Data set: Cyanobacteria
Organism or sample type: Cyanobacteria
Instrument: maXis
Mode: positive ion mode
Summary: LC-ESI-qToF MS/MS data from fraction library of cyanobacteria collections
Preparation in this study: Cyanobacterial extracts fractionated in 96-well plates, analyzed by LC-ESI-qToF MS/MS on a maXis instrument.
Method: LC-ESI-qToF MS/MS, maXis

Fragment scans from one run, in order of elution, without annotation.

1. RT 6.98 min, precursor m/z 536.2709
Big peaks [above 30% of base peak]	432.2168 533.2618 534.2668
Mid-size peaks [5-30%]	213.0859 228.1446 236.9699 262.9188 270.1217 273.1360 279.1783 330.9206 342.2455 345.0826 366.2332 367.0833 368.2549 375.2500 379.2585 394.1848 413.1930 414.7074 433.2254 485.4934
Small peaks [below 5%]	122.0582 214.1592 216.1764 255.1003 265.1825 376.2068 396.2579 451.2365 457.1872 459.2577 490.8669 494.1130 511.7463

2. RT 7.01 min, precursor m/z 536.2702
Big peaks [above 30% of base peak]	432.2196 533.2637 534.2748
Mid-size peaks [5-30%]	122.0626 160.1127 181.0907 201.0871 225.1335 226.0930 226.9497 246.8154 265.9251 267.2184 269.0759 270.1880 319.6673 320.1656 333.1282 336.2325 356.2589 358.2112 388.2055 390.2511 410.2369 432.2829 433.2235 434.2069 436.1988 438.2074 439.2165 449.3781 473.0761 499.1868 506.2281 507.2271 508.7297

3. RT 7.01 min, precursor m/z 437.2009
Big peaks [above 30% of base peak]	89.8767 105.0734 144.1001 152.0525 168.0403 184.0459 202.0733 211.1121 218.1002 230.0936 236.0333 247.1532 300.9174 304.0638 316.1366 317.2274 333.1391 334.1298 334.1679 338.1598 338.6577 339.2366 342.1865 353.1442 360.2141 362.0483 370.1803 371.3854 375.1998 388.1956 390.1843 397.2246 404.1167 408.2159 430.7837 435.2266

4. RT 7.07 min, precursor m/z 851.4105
Big peaks [above 30% of base peak]	437.2100
Mid-size peaks [5-30%]	137.0226 139.1132 158.9644 217.2083 222.1016 243.9419 279.1193 359.2188 366.1927 368.1529 379.2248 393.4513 405.2431 421.2675 433.2174 434.9921 438.2141 439.2185 440.2119 460.2192 501.1290 532.2625 534.2853 582.2855 617.2822 702.8668 712.2846 712.9221 756.6909 763.6706 784.9636 809.0381 828.3763 848.4935 849.4012

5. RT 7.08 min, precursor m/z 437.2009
Big peaks [above 30% of base peak]	105.0704 131.0731 136.0664 151.0836 151.1116 158.9664 167.0382 180.0691 183.0802 186.0684 201.1210 210.9530 218.0150 218.0679 229.0894 235.1566 283.1058 285.0883 293.8272 304.9077 305.1406 326.1690 341.1381 348.6706 369.2391 371.1751 384.2084 388.1940 402.2289 404.1772 405.1777 406.0315 421.0334 434.1853 434.2942 435.1908

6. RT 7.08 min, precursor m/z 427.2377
Big peaks [above 30% of base peak]	51.0261 120.0939 134.9405 144.9854 149.0563 159.0819 179.1010 190.0694 214.0780 220.9355 226.9497 227.1057 259.1054 261.2144 273.1524 275.1758 276.1836 288.9201 288.9647 292.9223 305.1615 320.1728 358.1434 360.2104 366.2525 367.2168 374.2291 381.8753 390.2433 407.1214 413.2334 413.6664 424.2371 425.2417 425.2996
Mid-size peaks [5-30%]	385.1804

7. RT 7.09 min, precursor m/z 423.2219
Big peaks [above 30% of base peak]	423.2278
Mid-size peaks [5-30%]	91.0598 105.0730 106.0713 123.1159 137.0967 147.1091 150.1005 172.1151 178.1195 181.9729 187.1531 204.0528 208.0798 212.1601 215.0572 229.0834 253.0779 282.8748 288.1544 288.9302 299.0527 320.1621 329.1555 342.2307 357.2401 368.2243 374.2175 377.2265 395.1494 402.1628 405.2538 407.0427 410.1805 421.1845 421.2346

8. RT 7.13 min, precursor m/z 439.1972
Big peaks [above 30% of base peak]	437.2096 439.2034
Mid-size peaks [5-30%]	105.0699 133.0628 153.0307 164.0346 170.0741 178.0748 191.9397 215.0710 223.0271 238.8576 242.1167 265.0916 281.9283 287.1248 299.1421 301.0140 315.1634 318.1922 340.2270 342.2085 350.8701 354.8816 358.2387 362.2430 371.2511 372.8941 375.7126 379.8438 388.1936 394.4533 400.1935 420.2270 421.8340 436.1987

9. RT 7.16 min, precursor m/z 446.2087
Big peaks [above 30% of base peak]	340.1447 341.1489
Mid-size peaks [5-30%]	430.2079
Small peaks [below 5%]	332.1384 342.1526 403.2455 437.1699 443.2760 444.3326

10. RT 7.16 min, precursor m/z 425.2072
Big peaks [above 30% of base peak]	129.0690 171.1169 204.0499 213.1585 245.1391 423.2287
Mid-size peaks [5-30%]	55.9162 87.9066 105.0705 126.0861 131.0925 140.0628 161.0975 165.0739 184.0380 187.1451 191.0975 203.0922 211.1495 212.1574 213.1325 214.1667 221.0968 262.1644 272.8699 283.1262 285.1390 294.1858 295.1510 324.1453 354.8745 365.1952 384.9971 386.1764 393.2128 399.4303

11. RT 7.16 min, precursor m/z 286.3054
Big peaks [above 30% of base peak]	51.9042 137.0572 161.0333 175.7952 192.1192 193.1191 216.9938 220.9311 238.7841 243.9880 248.2403 253.0927 256.0903 260.9156 268.2086 268.2933 275.0572 276.1772 284.2926 284.3336 284.7258

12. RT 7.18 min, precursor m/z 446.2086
Big peaks [above 30% of base peak]	340.1443
Mid-size peaks [5-30%]	341.1471 342.1520
Small peaks [below 5%]	281.1505

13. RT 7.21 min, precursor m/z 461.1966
Big peaks [above 30% of base peak]	356.1172
Mid-size peaks [5-30%]	357.1193 358.1134 358.1756
Small peaks [below 5%]	105.0714 129.9818 177.1594 241.1611 251.0704 270.1349 275.1693 275.7375 281.9119 283.0893 294.1448 298.7157 314.2043 346.0670 348.3439 349.6638 357.9362 359.1273 360.2144 375.2271 387.1361 398.2137 421.1767 435.1904 439.0976 440.1742 443.6969 444.8589 448.1432 457.0556 459.1916 459.2773

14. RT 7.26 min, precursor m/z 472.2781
Big peaks [above 30% of base peak]	107.8766 149.0467 163.1363 164.0451 165.0126 178.0684 179.0736 216.0889 274.9120 311.0971 315.2389 317.1605 359.0974 374.2295 374.8419 379.0458 389.1162 431.1974 440.2620 456.3200
Mid-size peaks [5-30%]	167.0796 171.0282 223.1761 270.1350 299.0461 324.1776 329.1703 330.1459 369.0309 380.2479 413.4402 425.2588 425.3203 453.2981 470.2500 470.3407

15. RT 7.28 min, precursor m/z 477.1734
Big peaks [above 30% of base peak]	120.0874 149.0928 164.1011 178.0745 180.0743 204.0927 214.9143 225.0799 226.9528 234.0959 305.2277 342.3598 343.1446 345.2439 356.2066 358.2228 360.1879 369.1033 370.1191 370.1555 374.1292 374.2140 380.1623 387.2104 402.2708 415.2072 424.0774 429.1045 445.2744 455.1768 474.2202 474.2725 474.3174 475.1803 475.2056 475.3029

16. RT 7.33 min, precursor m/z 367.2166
Big peaks [above 30% of base peak]	105.0698 118.0675 135.0004 135.0513 151.0674 156.1335 158.9738 165.0787 172.1201 175.1119 187.0957 206.0874 221.1437 227.1624 228.0992 232.9125 242.9255 249.0777 253.0732 258.2953 261.1016 283.0486 286.0331 291.1953 292.1169 301.2176 311.1761 314.0838 317.2094 324.0801 325.2102 330.2356 337.1063 345.2264 365.1941 365.2242

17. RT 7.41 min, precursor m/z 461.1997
Big peaks [above 30% of base peak]	356.1193
Mid-size peaks [5-30%]	101.9455 116.0547 188.0423 216.9238 223.0641 235.1267 239.1291 251.0686 252.0789 254.1188 269.0735 298.0116 306.1365 310.2487 317.2496 322.2246 325.2145 326.2238 337.0674 342.2317 357.1235 358.1942 359.2299 360.2415 377.2545 381.1572 401.9800 422.2319 424.1849 430.1862 454.9868 458.2910 458.7026 459.3143 459.3442

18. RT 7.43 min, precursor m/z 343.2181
Big peaks [above 30% of base peak]	327.2402 341.2098 341.2422
Mid-size peaks [5-30%]	148.9328 154.9600 156.1365 171.1248 172.1155 175.0733 185.0495 189.1245 194.1607 200.0730 201.0961 207.9552 211.1154 220.0833 227.1452 241.1522 241.9255 258.0116 265.1378 287.2100 296.0496 299.2014 300.8285 301.1429 302.2592 308.3167 310.1855 319.1169 325.1355 325.2180 327.1801 331.8735 340.3675

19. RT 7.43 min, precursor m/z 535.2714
Big peaks [above 30% of base peak]	111.1150 128.9562 158.1899 179.0801 217.1554 239.0921 242.1143 244.0350 246.0974 257.0547 262.0842 262.9290 265.3322 270.1387 271.0783 311.0273 318.0902 345.1537 372.1769 385.2204 388.1869 413.3275 415.5112 420.6956 421.2060 429.8065 455.1225 466.7786 469.2370 483.2607 494.9772 496.3242 496.7810 503.6847 533.1884 533.2651

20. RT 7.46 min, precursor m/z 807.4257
Big peaks [above 30% of base peak]	191.1027 199.0774 202.1230 204.1298 223.1286 237.1663 260.1287 262.9320 277.1141 287.1578 302.1101 309.2570 311.2025 358.1853 360.2313 364.1308 366.2492 370.2401 371.2556 381.0206 385.2238 397.1860 398.2298 400.2350 438.8018 464.1900 516.8289 577.1907 601.2816 695.4509 708.7503 805.4207 805.4750
Mid-size peaks [5-30%]	149.0613 399.1120 412.1868

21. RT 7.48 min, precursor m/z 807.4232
Big peaks [above 30% of base peak]	62.0102 95.0801 111.0791 146.1068 151.0579 156.0467 160.1102 166.0700 170.0509 193.0858 203.0364 235.1262 245.1550 256.1252 259.0991 262.1159 264.1433 315.1715 320.1552 333.1429 358.1662 361.2046 388.1939 398.2381 406.1840 430.2183 443.1855 456.2729 464.1864 466.2060 468.2106 490.3204 625.3317 661.2244 668.0716 805.4228

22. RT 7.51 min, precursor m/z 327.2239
Big peaks [above 30% of base peak]	105.0698 159.1240 173.1330 177.0965 199.1482 201.0400 241.1897 260.9390 263.0812 267.2148 280.9179 301.0603 308.2543 325.2382

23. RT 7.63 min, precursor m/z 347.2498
Big peaks [above 30% of base peak]	107.0513 119.0851 131.0914 149.8934 156.1412 157.0677 161.1722 161.8070 189.1296 190.1244 234.9249 235.0927 253.1876 255.8706 256.2655 265.0984 265.1956 269.9126 270.3247 271.0778 287.1252 298.2378 301.2181 302.0269 303.2283 322.3383 325.1385 327.2158 331.9599 333.1285 341.0538 344.2291 345.2183 345.2899

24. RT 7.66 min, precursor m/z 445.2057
Big peaks [above 30% of base peak]	427.2042 428.2058
Mid-size peaks [5-30%]	340.1395 429.2080 443.1994 443.3313
Small peaks [below 5%]	128.0672 149.0225 172.1170 172.1571 197.0469 203.1080 207.1035 215.0581 339.3546 339.4059 339.9634 343.1339 362.1626 373.1390 387.1912 401.0204 403.0227 414.2272 426.1945 438.0977 442.2229 442.2522 442.3359 443.2770

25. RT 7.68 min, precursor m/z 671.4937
Big peaks [above 30% of base peak]	106.0630 141.0536 183.9649 201.1181 219.0741 220.1358 251.1615 265.1532 287.9651 297.1592 312.1963 320.1050 324.2129 344.2347 347.2492 358.2309 360.2328 361.2358 367.2381 371.8802 390.2086 426.6628 440.2238 453.2211 501.3678 509.4490 523.2225 540.7847 552.3419 594.2785 609.0354 623.7545 633.8152 656.3636 669.2844 669.3255

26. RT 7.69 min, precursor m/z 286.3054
Big peaks [above 30% of base peak]	286.3094
Mid-size peaks [5-30%]	104.0416 127.8688 133.0743 133.1018 147.1163 148.0157 162.1285 198.9002 206.1238 214.8178 220.9355 264.1431 268.3003 270.2360 271.2086 284.1917 284.2925

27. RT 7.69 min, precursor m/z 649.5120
Big peaks [above 30% of base peak]	433.4379 487.4692 488.4746
Mid-size peaks [5-30%]	95.0914 105.0652 109.1000 110.1058 111.1126 123.1168 137.1363 175.1307 179.1169 183.1829 195.0569 219.0299 331.2130 333.3453 347.2463 368.2050 374.2173 387.1630 403.4208 407.4200 408.2278 415.4312 416.4309 418.4563 434.4430 451.4460 452.4461 463.1853 469.4626 470.4639 478.1019 489.4763 649.5182

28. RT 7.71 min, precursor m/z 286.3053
Big peaks [above 30% of base peak]	105.0713 127.0733 148.0834 151.1384 152.9100 162.1310 185.1274 206.1211 207.1230 211.1089 220.9404 233.0857 256.1122 260.7608 268.2993 281.1167 284.1580 284.3145

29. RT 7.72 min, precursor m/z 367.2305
Big peaks [above 30% of base peak]	325.2111 344.2381 345.2392
Mid-size peaks [5-30%]	117.0684 118.0481 156.1385 167.1307 171.8174 172.1123 175.8345 200.2356 221.0490 241.2781 249.1846 251.1299 253.1422 263.1896 271.1593 284.2050 286.3165 310.1144 310.1775 310.2266 327.2225 335.2345 338.8113 343.2219 344.7405 345.7259 347.1742 347.2515 350.0838 353.7391 362.2753 365.1028 365.2702

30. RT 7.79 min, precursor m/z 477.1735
Big peaks [above 30% of base peak]	145.1030 151.0212 152.0502 178.0718 215.0719 217.1550 223.0958 253.1105 267.1030 277.2995 279.2150 290.1648 311.6624 319.1447 332.1594 358.2137 359.2128 360.2187 373.1290 376.2317 390.7037 397.2957 398.2216 398.7143 405.1596 406.6736 427.8193 428.0573 439.1685 439.2352 440.8801 443.7346 474.8270 475.2268 475.2848 475.3307

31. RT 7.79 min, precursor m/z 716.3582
Big peaks [above 30% of base peak]	366.2402
Mid-size peaks [5-30%]	158.9540 168.0507 175.9483 183.1158 187.0933 191.0999 208.8771 216.9292 221.0790 230.1813 232.1330 292.1684 310.2166 327.1368 335.1585 342.1794 354.1325 356.2067 365.1415 367.2479 368.2742 369.2473 370.2322 374.1369 394.2996 439.2143 484.1397 541.2667 579.2434 614.2584 618.2948 647.7150 666.5192 684.8424 713.3844

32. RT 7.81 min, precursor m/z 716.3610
Big peaks [above 30% of base peak]	366.2391
Mid-size peaks [5-30%]	105.0714 147.0779 163.0600 163.0778 206.0936 226.9486 243.0903 255.1561 258.1007 264.1272 279.0953 284.2024 310.1114 318.2139 324.1652 336.2342 360.2333 367.2412 374.1254 390.2161 395.2486 406.8382 409.1778 437.1563 451.2832 459.1937 481.1447 549.2692 574.3109 651.3162 688.3363 697.4084 704.7976 713.3611 714.3929

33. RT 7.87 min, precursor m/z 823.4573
Big peaks [above 30% of base peak]	133.9855 169.1026 189.1216 194.0912 205.0836 226.9486 228.1690 237.1173 260.1127 297.2422 318.1601 329.1705 329.3871 358.2742 365.2331 371.2481 377.2358 415.2517 416.2280 419.1659 426.2158 432.1792 432.2083 441.2274 446.2372 480.2184 483.1598 509.2830 537.2590 538.2482 599.8425 758.4537 813.3449 819.3987 821.4222 821.5056

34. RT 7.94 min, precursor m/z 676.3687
Big peaks [above 30% of base peak]	358.2214 359.2220
Mid-size peaks [5-30%]	105.0670 123.0279 138.0635 143.0880 153.0903 158.9669 159.1200 179.0775 245.0964 248.2095 258.1268 263.1325 274.1558 279.2057 327.2160 331.0946 331.1417 360.2150 360.2403 361.2269 362.2365 376.2323 415.2088 431.1941 469.1208 511.2280 547.1782 547.7416 572.2378 611.2988 658.4069 672.3887 673.2806 674.2853

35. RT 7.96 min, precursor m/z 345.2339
Big peaks [above 30% of base peak]	343.2270
Mid-size peaks [5-30%]	116.0502 119.0836 125.0582 133.9808 159.1174 164.0887 169.1183 172.1138 193.1581 204.0903 207.2183 208.1418 210.9536 228.1091 229.1383 231.0916 237.1513 249.1761 277.0482 280.8908 283.2071 283.2305 285.2651 286.8998 287.1426 290.7997 294.1249 297.9189 298.9193 307.2728 317.2177 317.9341 320.0740 327.2131 334.2198

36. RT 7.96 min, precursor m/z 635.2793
Big peaks [above 30% of base peak]	105.0349 105.0696 226.9504 345.2379 346.2451 385.8770 472.3506 498.9215 556.2186 617.7914 633.3052 633.4327
Mid-size peaks [5-30%]	100.0793 110.1062 124.9870 136.0807 140.9572 154.0695 159.9721 160.9856 209.1365 305.1727 314.1485 322.1460 343.2227 344.2005 362.9250 416.9365 436.0802 447.2472 474.7802 484.2195 500.3094 502.2521 541.8190 615.3452

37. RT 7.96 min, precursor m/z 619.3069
Big peaks [above 30% of base peak]	145.0865 152.0554 163.0578 200.0871 205.1208 219.1484 220.9345 238.1591 246.1287 263.1648 265.1378 275.2029 310.1155 313.1720 321.1038 327.2420 330.2368 333.2419 347.1941 360.2325 406.8711 407.1883 424.1767 471.0755 473.2940 473.8007 483.2303 487.2108 517.2279 527.2516 544.3049 561.2711 594.7172 599.2863 600.3458 617.3008

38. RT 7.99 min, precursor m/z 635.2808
Big peaks [above 30% of base peak]	635.2902
Mid-size peaks [5-30%]	193.0910 219.1387 226.9435 233.1130 257.8860 259.0763 261.1434 277.0141 287.1111 292.8936 317.1102 323.2531 328.1053 345.2387 346.2555 357.2435 360.0023 380.2122 392.8499 406.2075 407.1506 414.1680 429.2605 431.9324 441.2095 449.1963 515.2860 524.9125 535.2633 563.4021 565.3027 593.1289 633.2830 633.3171 633.4313

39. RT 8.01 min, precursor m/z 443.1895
Big peaks [above 30% of base peak]	443.1957
Mid-size peaks [5-30%]	204.1837 272.9388 288.1364 390.2277 423.8765 427.2007 440.2267 441.2427
Small peaks [below 5%]	176.1410 214.9142 220.9398 282.9653 288.9196 293.0023 300.8106 304.8884 307.9352 313.1493 319.1837 335.1511 346.2445 347.2562 354.1960 355.1218 359.1461 363.1247 387.8332 388.6763 397.2518 398.3803 401.0168 414.1929 423.1317 424.1305 438.1429

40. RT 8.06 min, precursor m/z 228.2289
Big peaks [above 30% of base peak]	228.2328
Mid-size peaks [5-30%]	111.1162 128.9486 145.9649 163.9396 171.0125 181.9516 185.0194 186.9581 210.2251 223.0334
Small peaks [below 5%]	101.0390 132.9643 133.9506 145.9307 151.0457 157.0977 158.9700 161.0632 161.9640 164.9409 184.1001 184.9869 188.2330 190.9403 191.0669 192.8868 201.1127 202.9883 204.9694 212.2328 217.0204 218.0210 218.9771 219.0095 226.1112
